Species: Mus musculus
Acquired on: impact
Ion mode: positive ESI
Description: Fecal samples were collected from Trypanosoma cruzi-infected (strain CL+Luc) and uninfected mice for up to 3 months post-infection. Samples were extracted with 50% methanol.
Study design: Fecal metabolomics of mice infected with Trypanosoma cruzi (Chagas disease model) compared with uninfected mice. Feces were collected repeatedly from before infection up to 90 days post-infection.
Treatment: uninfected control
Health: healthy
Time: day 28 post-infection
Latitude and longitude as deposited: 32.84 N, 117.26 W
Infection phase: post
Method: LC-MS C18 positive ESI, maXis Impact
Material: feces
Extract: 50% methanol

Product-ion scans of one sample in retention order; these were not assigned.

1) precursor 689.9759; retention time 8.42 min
```
87.050 -> 287
99.084 -> 270
103.044 -> 396
108.089 -> 263
115.081 -> 472
117.095 -> 999
118.097 -> 228
157.106 -> 447
157.126 -> 323
175.137 -> 702
186.129 -> 514
233.177 -> 719
313.204 -> 244
331.211 -> 379
371.241 -> 196
375.203 -> 367
389.250 -> 518
433.239 -> 299
447.295 -> 419
491.285 -> 348
505.334 -> 303
549.328 -> 329
563.369 -> 213
607.370 -> 346
663.453 -> 287
663.956 -> 287
665.406 -> 544
686.480 -> 344
```

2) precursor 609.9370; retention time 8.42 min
```
89.063 -> 133
99.086 -> 212
117.097 -> 999
118.097 -> 133
157.108 -> 198
157.125 -> 281
175.137 -> 772
186.131 -> 223
233.178 -> 258
291.217 -> 133
313.205 -> 255
331.211 -> 356
371.245 -> 315
389.255 -> 891
390.260 -> 241
447.293 -> 854
448.301 -> 238
477.298 -> 130
505.336 -> 710
506.317 -> 169
545.372 -> 121
563.382 -> 280
564.383 -> 209
606.379 -> 303
606.717 -> 435
606.906 -> 122
607.049 -> 125
607.392 -> 226
```

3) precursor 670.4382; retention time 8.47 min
```
87.050 -> 13
115.080 -> 30
117.061 -> 15
117.096 -> 51
133.089 -> 19
157.108 -> 24
157.124 -> 25
175.136 -> 27
186.128 -> 19
233.180 -> 21
255.157 -> 17
309.182 -> 12
313.202 -> 14
361.216 -> 12
371.237 -> 12
387.237 -> 10
389.215 -> 29
389.253 -> 23
447.264 -> 37
448.262 -> 14
505.302 -> 36
506.302 -> 11
563.344 -> 29
621.388 -> 27
641.439 -> 21
641.946 -> 22
667.492 -> 13
670.440 -> 999
```

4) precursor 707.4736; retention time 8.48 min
```
87.048 -> 38
115.080 -> 43
117.097 -> 101
131.076 -> 28
133.090 -> 47
157.108 -> 42
175.135 -> 43
186.131 -> 33
215.148 -> 37
233.177 -> 48
234.182 -> 25
255.158 -> 25
331.214 -> 27
389.252 -> 46
405.250 -> 44
447.294 -> 41
463.289 -> 36
521.344 -> 26
579.366 -> 35
580.386 -> 26
637.426 -> 26
670.436 -> 62
670.945 -> 27
695.456 -> 55
703.931 -> 37
704.475 -> 26
705.464 -> 41
707.474 -> 999
```

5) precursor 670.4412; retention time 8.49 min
```
81.037 -> 13
101.102 -> 10
115.080 -> 17
117.057 -> 21
117.096 -> 57
157.108 -> 13
157.129 -> 16
175.136 -> 35
186.126 -> 24
215.163 -> 11
233.139 -> 12
233.177 -> 27
313.205 -> 18
331.174 -> 10
331.209 -> 16
389.215 -> 39
389.252 -> 22
445.278 -> 10
447.253 -> 31
447.298 -> 14
448.266 -> 10
505.309 -> 30
563.341 -> 27
593.389 -> 13
621.396 -> 22
641.435 -> 33
641.943 -> 17
670.439 -> 999
```

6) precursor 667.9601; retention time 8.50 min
```
99.086 -> 182
117.058 -> 226
117.096 -> 467
157.106 -> 229
157.126 -> 212
175.101 -> 126
175.138 -> 481
186.131 -> 191
233.179 -> 166
314.202 -> 122
331.172 -> 166
371.243 -> 162
389.215 -> 286
389.252 -> 337
447.258 -> 350
447.298 -> 212
505.300 -> 221
563.342 -> 158
621.386 -> 194
641.433 -> 439
641.940 -> 139
664.416 -> 130
664.456 -> 188
664.764 -> 915
664.954 -> 259
665.099 -> 999
665.440 -> 805
665.755 -> 232
```

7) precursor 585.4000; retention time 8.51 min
```
81.037 -> 333
117.093 -> 999
157.126 -> 427
175.136 -> 924
313.201 -> 556
331.205 -> 635
375.223 -> 627
389.257 -> 823
404.243 -> 302
433.270 -> 310
437.233 -> 517
447.289 -> 646
448.298 -> 302
462.780 -> 298
495.276 -> 501
505.335 -> 835
520.329 -> 447
553.321 -> 764
582.382 -> 349
583.394 -> 310
583.891 -> 474
```

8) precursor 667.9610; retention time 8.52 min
```
87.049 -> 134
117.061 -> 168
117.098 -> 435
157.107 -> 106
175.099 -> 150
175.139 -> 406
233.179 -> 147
255.164 -> 114
331.209 -> 120
371.239 -> 99
389.211 -> 211
389.255 -> 241
447.267 -> 195
447.294 -> 189
505.300 -> 194
563.347 -> 298
621.385 -> 158
641.438 -> 213
641.932 -> 192
642.438 -> 117
664.448 -> 500
664.764 -> 776
664.950 -> 216
665.101 -> 999
665.429 -> 517
665.771 -> 311
666.096 -> 134
666.455 -> 97
```

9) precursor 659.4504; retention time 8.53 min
```
99.086 -> 494
117.057 -> 199
117.096 -> 744
133.092 -> 316
157.128 -> 491
175.136 -> 999
177.116 -> 260
186.125 -> 211
233.180 -> 459
313.202 -> 208
331.179 -> 269
331.212 -> 241
371.244 -> 182
389.245 -> 470
433.274 -> 264
447.266 -> 410
505.307 -> 349
519.260 -> 204
537.314 -> 192
563.338 -> 290
605.408 -> 316
621.383 -> 372
653.408 -> 185
656.080 -> 264
657.466 -> 318
```

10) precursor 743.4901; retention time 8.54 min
```
87.050 -> 27
99.085 -> 34
103.045 -> 29
115.079 -> 24
117.095 -> 88
157.110 -> 48
157.125 -> 41
172.094 -> 21
175.136 -> 67
186.128 -> 31
205.112 -> 22
233.177 -> 42
273.188 -> 20
331.213 -> 25
371.243 -> 22
389.253 -> 52
409.273 -> 25
419.229 -> 27
447.296 -> 34
467.310 -> 23
477.266 -> 21
505.337 -> 36
535.311 -> 37
593.352 -> 28
621.422 -> 24
651.394 -> 26
709.435 -> 35
743.487 -> 999
```

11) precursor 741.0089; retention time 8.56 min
```
87.049 -> 226
108.090 -> 190
115.079 -> 329
117.096 -> 999
157.107 -> 430
157.129 -> 278
175.136 -> 706
186.128 -> 325
205.111 -> 267
215.146 -> 212
233.178 -> 533
313.201 -> 312
331.212 -> 213
361.187 -> 259
389.253 -> 495
409.271 -> 206
438.289 -> 279
447.293 -> 535
467.304 -> 213
496.332 -> 209
505.336 -> 371
525.351 -> 242
593.360 -> 240
621.418 -> 280
651.400 -> 230
679.465 -> 236
709.437 -> 274
737.487 -> 292
```

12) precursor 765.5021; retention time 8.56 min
```
99.086 -> 21
103.044 -> 14
115.081 -> 29
117.096 -> 89
133.090 -> 17
157.109 -> 26
157.128 -> 26
175.137 -> 72
186.130 -> 39
215.149 -> 14
233.177 -> 54
313.202 -> 24
331.212 -> 20
347.172 -> 33
389.249 -> 49
405.212 -> 27
447.299 -> 27
463.249 -> 19
505.339 -> 38
521.290 -> 23
563.378 -> 27
579.345 -> 26
637.376 -> 21
695.414 -> 31
736.501 -> 19
753.455 -> 37
763.528 -> 14
765.500 -> 999
```

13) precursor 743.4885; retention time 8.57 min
```
87.049 -> 22
99.085 -> 51
103.043 -> 23
115.080 -> 27
117.095 -> 74
157.108 -> 44
157.126 -> 36
175.138 -> 61
186.127 -> 29
233.179 -> 48
313.201 -> 35
331.212 -> 21
361.182 -> 21
389.252 -> 61
409.270 -> 21
419.227 -> 36
447.295 -> 55
467.316 -> 25
477.271 -> 36
505.335 -> 38
535.310 -> 40
563.380 -> 26
593.348 -> 45
651.391 -> 30
679.458 -> 22
709.434 -> 34
714.485 -> 20
743.487 -> 999
```

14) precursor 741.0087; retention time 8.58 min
```
103.044 -> 348
115.081 -> 424
117.097 -> 999
157.106 -> 350
157.127 -> 638
175.137 -> 986
186.129 -> 274
233.178 -> 432
313.207 -> 336
361.184 -> 270
371.244 -> 249
389.254 -> 704
409.266 -> 386
419.225 -> 318
438.286 -> 438
447.292 -> 486
467.307 -> 526
477.268 -> 256
496.332 -> 369
505.335 -> 439
535.309 -> 392
563.382 -> 319
593.356 -> 238
621.425 -> 251
651.393 -> 334
652.393 -> 250
709.441 -> 310
737.505 -> 466
```

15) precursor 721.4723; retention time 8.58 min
```
87.051 -> 15
103.043 -> 29
115.080 -> 17
117.096 -> 78
137.112 -> 15
157.110 -> 32
157.127 -> 24
161.085 -> 25
175.137 -> 49
186.127 -> 21
233.177 -> 40
255.164 -> 18
313.202 -> 27
331.215 -> 23
375.198 -> 22
389.253 -> 28
433.241 -> 29
447.292 -> 33
491.287 -> 27
505.332 -> 16
549.330 -> 17
563.382 -> 15
607.370 -> 28
608.373 -> 12
665.407 -> 27
666.412 -> 15
718.474 -> 13
721.475 -> 999
```

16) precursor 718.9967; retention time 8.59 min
```
87.050 -> 255
99.086 -> 286
103.045 -> 442
108.093 -> 168
115.081 -> 221
117.095 -> 867
157.112 -> 344
157.126 -> 343
175.137 -> 999
186.127 -> 378
208.122 -> 151
219.123 -> 164
233.178 -> 270
331.210 -> 193
371.242 -> 190
375.202 -> 166
389.249 -> 361
390.250 -> 154
433.246 -> 358
447.289 -> 320
491.280 -> 343
505.339 -> 169
549.323 -> 290
563.382 -> 163
607.362 -> 364
665.414 -> 245
692.461 -> 183
715.466 -> 153
```

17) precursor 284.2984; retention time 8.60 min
```
88.081 -> 52
102.096 -> 158
130.129 -> 59
284.297 -> 999
```

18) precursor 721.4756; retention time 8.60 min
```
81.037 -> 18
87.050 -> 21
99.087 -> 14
103.044 -> 26
115.079 -> 24
117.096 -> 79
157.109 -> 33
161.084 -> 14
175.137 -> 50
177.123 -> 23
179.102 -> 14
186.127 -> 43
233.179 -> 27
313.202 -> 19
317.161 -> 25
331.210 -> 30
375.203 -> 27
389.255 -> 29
433.243 -> 33
447.292 -> 33
491.286 -> 24
505.337 -> 18
549.325 -> 35
607.368 -> 36
608.372 -> 17
665.411 -> 36
718.458 -> 15
721.475 -> 999
```

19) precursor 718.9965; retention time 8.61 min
```
99.085 -> 288
103.044 -> 416
108.090 -> 178
115.081 -> 333
117.096 -> 999
157.126 -> 583
161.087 -> 221
175.136 -> 801
177.121 -> 161
186.129 -> 331
233.179 -> 488
291.216 -> 194
313.204 -> 368
331.209 -> 178
375.203 -> 390
389.250 -> 354
433.240 -> 368
447.293 -> 502
448.303 -> 247
491.287 -> 317
505.332 -> 328
549.324 -> 253
607.364 -> 405
665.412 -> 610
666.406 -> 158
692.468 -> 284
692.969 -> 166
715.484 -> 263
```

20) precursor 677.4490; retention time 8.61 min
```
89.066 -> 41
99.085 -> 50
115.079 -> 85
117.096 -> 144
131.074 -> 101
133.092 -> 44
157.127 -> 42
175.134 -> 131
186.129 -> 40
233.184 -> 75
313.203 -> 61
389.250 -> 61
447.295 -> 55
461.274 -> 49
505.336 -> 109
519.307 -> 75
563.378 -> 66
620.076 -> 58
620.405 -> 43
621.411 -> 57
641.433 -> 374
641.928 -> 168
642.446 -> 76
674.094 -> 108
674.423 -> 105
674.760 -> 107
675.096 -> 57
677.448 -> 999
```

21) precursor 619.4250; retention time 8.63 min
```
81.037 -> 232
87.049 -> 313
89.064 -> 236
99.086 -> 462
115.083 -> 286
117.096 -> 999
133.089 -> 326
144.081 -> 217
157.130 -> 289
175.135 -> 543
177.119 -> 305
233.179 -> 334
305.156 -> 263
313.205 -> 360
331.206 -> 263
371.243 -> 222
389.253 -> 566
426.255 -> 245
447.292 -> 855
505.339 -> 491
513.319 -> 295
539.306 -> 405
540.010 -> 313
542.843 -> 265
563.382 -> 443
597.348 -> 460
600.381 -> 274
617.435 -> 270
```

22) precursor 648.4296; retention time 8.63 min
```
117.096 -> 91
133.090 -> 57
157.127 -> 53
175.138 -> 44
291.219 -> 35
331.215 -> 35
337.238 -> 126
338.238 -> 42
377.220 -> 35
389.252 -> 106
403.232 -> 45
447.294 -> 110
505.334 -> 70
519.317 -> 33
563.372 -> 40
590.726 -> 51
591.063 -> 61
612.416 -> 384
612.914 -> 162
613.422 -> 70
627.374 -> 39
645.081 -> 38
645.421 -> 73
645.475 -> 78
645.748 -> 54
648.428 -> 999
```

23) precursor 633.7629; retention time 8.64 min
```
81.037 -> 170
99.088 -> 179
108.093 -> 205
115.080 -> 285
117.096 -> 999
133.090 -> 202
144.083 -> 179
157.126 -> 361
175.137 -> 841
177.117 -> 200
186.128 -> 147
233.178 -> 361
291.217 -> 162
313.201 -> 414
331.212 -> 328
371.238 -> 409
389.251 -> 836
390.256 -> 209
445.274 -> 180
447.297 -> 621
448.298 -> 302
505.337 -> 551
506.325 -> 180
563.379 -> 407
621.421 -> 300
622.419 -> 226
630.408 -> 189
631.402 -> 187
```

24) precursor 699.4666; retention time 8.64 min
```
87.051 -> 19
89.066 -> 15
99.082 -> 21
117.096 -> 48
133.092 -> 20
157.125 -> 28
175.101 -> 16
175.136 -> 57
177.116 -> 18
186.130 -> 17
233.180 -> 36
255.163 -> 18
313.195 -> 18
331.211 -> 15
389.249 -> 36
447.258 -> 23
447.299 -> 31
448.254 -> 17
505.309 -> 31
564.348 -> 22
621.390 -> 36
639.771 -> 17
667.421 -> 16
670.468 -> 21
670.961 -> 23
679.424 -> 28
697.437 -> 32
699.460 -> 999
```

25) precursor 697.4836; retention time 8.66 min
```
87.051 -> 190
99.084 -> 208
115.080 -> 245
117.060 -> 249
117.096 -> 999
133.090 -> 329
144.083 -> 265
157.108 -> 183
157.126 -> 392
175.135 -> 738
177.120 -> 182
233.176 -> 396
255.158 -> 143
313.201 -> 311
331.181 -> 145
389.218 -> 277
389.252 -> 281
390.215 -> 153
447.259 -> 335
447.294 -> 464
505.305 -> 414
563.338 -> 390
597.350 -> 147
621.379 -> 328
670.464 -> 268
670.962 -> 496
679.428 -> 222
690.432 -> 167
```

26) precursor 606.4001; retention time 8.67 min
```
87.049 -> 32
108.090 -> 32
115.079 -> 37
117.095 -> 106
133.091 -> 83
157.108 -> 37
157.126 -> 60
175.136 -> 71
177.116 -> 52
188.106 -> 34
313.198 -> 46
331.213 -> 69
389.254 -> 110
404.236 -> 40
433.263 -> 37
437.239 -> 51
447.295 -> 150
491.305 -> 40
492.305 -> 40
495.279 -> 37
505.333 -> 61
520.332 -> 39
549.342 -> 49
553.316 -> 47
561.367 -> 33
563.379 -> 65
603.405 -> 96
606.396 -> 999
```

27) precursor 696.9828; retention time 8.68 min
```
87.049 -> 310
108.092 -> 302
115.081 -> 345
117.060 -> 708
117.095 -> 999
133.090 -> 425
157.107 -> 509
157.128 -> 626
175.100 -> 289
175.139 -> 942
186.127 -> 375
233.177 -> 739
255.160 -> 304
313.202 -> 308
389.216 -> 708
389.249 -> 909
429.284 -> 277
447.252 -> 523
447.295 -> 790
505.297 -> 613
505.336 -> 332
506.301 -> 328
563.348 -> 570
621.383 -> 652
670.458 -> 620
680.436 -> 308
693.475 -> 591
693.976 -> 363
```

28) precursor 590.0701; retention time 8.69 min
```
87.049 -> 282
89.065 -> 291
117.096 -> 999
133.092 -> 246
157.125 -> 255
175.139 -> 430
233.177 -> 225
255.156 -> 248
279.235 -> 184
313.203 -> 381
331.209 -> 481
371.238 -> 353
389.253 -> 710
393.213 -> 409
440.276 -> 227
447.296 -> 755
451.252 -> 492
469.289 -> 257
505.334 -> 757
509.296 -> 293
527.325 -> 222
545.355 -> 229
551.347 -> 199
556.348 -> 229
563.378 -> 646
567.333 -> 415
587.549 -> 520
588.552 -> 244
```

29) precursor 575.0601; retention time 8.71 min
```
99.087 -> 240
115.082 -> 367
117.096 -> 891
133.091 -> 999
144.082 -> 279
157.107 -> 245
157.127 -> 305
175.137 -> 651
233.179 -> 287
255.160 -> 341
313.199 -> 640
331.213 -> 287
349.182 -> 612
360.214 -> 343
371.242 -> 421
389.249 -> 739
390.256 -> 312
407.229 -> 361
429.282 -> 237
447.292 -> 909
476.306 -> 300
505.333 -> 749
524.319 -> 217
563.372 -> 498
572.374 -> 240
```

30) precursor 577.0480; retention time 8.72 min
```
81.037 -> 31
87.051 -> 31
89.066 -> 47
115.079 -> 37
117.096 -> 68
133.091 -> 45
144.083 -> 47
175.137 -> 73
177.119 -> 38
233.177 -> 57
313.203 -> 59
331.213 -> 94
349.188 -> 53
371.243 -> 46
387.248 -> 32
389.253 -> 165
390.258 -> 32
407.230 -> 40
418.256 -> 44
447.289 -> 79
477.302 -> 31
505.327 -> 102
523.307 -> 32
534.334 -> 44
534.838 -> 32
563.356 -> 42
563.383 -> 39
577.047 -> 999
```
